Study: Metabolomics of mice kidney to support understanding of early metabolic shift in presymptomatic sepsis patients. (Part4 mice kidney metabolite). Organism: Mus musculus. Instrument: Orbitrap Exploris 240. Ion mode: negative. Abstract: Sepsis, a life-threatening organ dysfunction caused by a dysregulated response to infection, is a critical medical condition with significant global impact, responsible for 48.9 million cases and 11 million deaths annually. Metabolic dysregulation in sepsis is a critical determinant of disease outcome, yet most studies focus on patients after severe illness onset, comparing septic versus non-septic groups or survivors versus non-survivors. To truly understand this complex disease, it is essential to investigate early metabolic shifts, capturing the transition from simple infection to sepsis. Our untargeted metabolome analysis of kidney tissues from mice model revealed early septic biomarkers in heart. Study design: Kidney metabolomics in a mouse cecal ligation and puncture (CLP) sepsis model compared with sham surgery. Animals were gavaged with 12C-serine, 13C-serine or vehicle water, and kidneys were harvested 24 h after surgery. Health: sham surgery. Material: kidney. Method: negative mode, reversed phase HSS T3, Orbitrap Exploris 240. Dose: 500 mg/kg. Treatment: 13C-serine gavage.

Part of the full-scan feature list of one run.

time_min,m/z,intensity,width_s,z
7.90,437.241,9.0e4,3,-
7.92,608.809,1.0e5,83,-
7.92,686.752,7.0e4,20,-
7.92,411.881,5.8e4,66,-
7.92,754.739,4.5e4,77,-
7.95,443.831,1.4e5,67,-
7.95,133.907,1.4e5,17,-
7.95,223.901,1.1e5,16,-
7.95,183.856,1.1e5,7,-
7.95,241.914,1.1e5,9,-
7.95,235.827,6.5e4,10,-
7.95,446.161,5.9e4,53,-
7.95,132.923,5.5e4,7,-
7.95,215.934,4.1e4,8,-
7.96,304.908,8.7e4,86,-
7.96,223.134,7.7e4,3,-
7.96,175.942,4.2e4,18,-
7.96,222.841,4.2e4,13,-
7.96,496.790,4.0e4,31,-
7.97,428.070,2.3e5,3,-
7.97,438.098,2.1e5,3,-
7.97,239.067,1.3e5,4,-
7.97,418.041,9.9e4,3,-
7.97,340.854,9.7e4,80,-
7.97,420.038,5.1e4,3,-
7.97,478.777,4.9e4,90,-
7.97,451.076,4.0e4,3,-
7.98,307.856,2.8e5,70,-
7.98,131.952,1.3e5,12,-
7.98,180.067,6.6e4,3,-
7.98,163.978,5.9e4,12,-
7.98,446.906,5.8e4,68,-
7.98,747.691,5.3e4,64,-
7.98,197.902,5.2e4,18,-
7.98,223.951,4.5e4,15,-
7.98,147.935,4.1e4,18,-
7.99,338.859,2.7e5,92,-
7.99,435.206,9.1e4,4,-
7.99,554.720,5.7e4,18,-
8.00,474.834,1.4e5,80,-
8.01,239.129,2.9e5,3,-
8.01,136.892,7.2e4,7,-
8.01,397.138,6.2e4,51,-
8.01,174.951,5.4e4,62,-
8.01,197.924,4.7e4,31,-
8.01,229.862,4.3e4,7,-
8.02,331.249,2.8e5,3,-
8.02,151.884,6.3e4,22,-
8.03,149.887,1.3e5,56,-
8.03,473.996,1.0e5,7,1
8.03,195.874,6.5e4,43,-
8.03,189.858,4.9e4,26,-
8.03,216.883,4.7e4,16,-
8.03,297.925,4.1e4,61,-
8.04,429.987,1.6e5,3,-
8.04,419.959,1.1e5,3,-
8.04,371.901,1.0e5,72,-
8.04,194.082,6.9e4,3,-
8.06,243.160,1.6e5,3,-
8.06,452.923,5.5e4,76,-
8.07,492.195,4.2e4,9,-
8.08,482.790,1.0e5,91,1
8.08,462.805,7.9e4,87,-
8.08,622.707,5.5e4,39,-
8.08,520.910,4.7e4,53,-
8.09,601.323,1.1e5,3,-
8.09,393.894,4.6e4,66,-
8.09,619.766,4.0e4,53,-
8.10,464.803,4.1e4,34,-
8.11,380.015,3.2e5,3,-
8.11,334.010,1.7e5,3,-
8.11,344.038,1.5e5,3,-
8.11,227.165,1.2e5,3,-
8.11,362.049,1.1e5,3,-
8.11,346.054,8.1e4,3,-
8.11,404.114,7.4e4,3,-
8.11,394.085,6.4e4,3,-
8.11,257.919,4.5e4,55,-
8.12,207.968,5.9e4,9,-
8.13,411.305,1.8e5,3,-
8.13,457.311,9.9e4,3,-
8.13,130.940,4.4e4,40,-
8.14,544.819,5.3e4,73,-
8.15,161.894,4.5e4,55,-
8.16,328.904,9.8e4,79,-
8.16,223.901,9.1e4,13,-
8.18,198.932,5.4e4,76,-
8.18,199.851,5.3e4,29,-
8.19,589.762,6.4e4,53,-
8.19,295.137,4.8e4,7,-
8.19,271.874,4.4e4,7,-
8.19,212.882,4.1e4,62,-
8.20,136.902,7.2e4,58,-
8.20,526.851,5.5e4,55,-
8.20,576.862,4.0e4,51,-
8.21,540.821,2.0e5,85,-
8.21,378.918,1.1e5,72,-
8.21,484.834,4.6e4,64,-
8.23,253.919,1.7e5,65,-
8.23,673.742,4.1e4,3,-
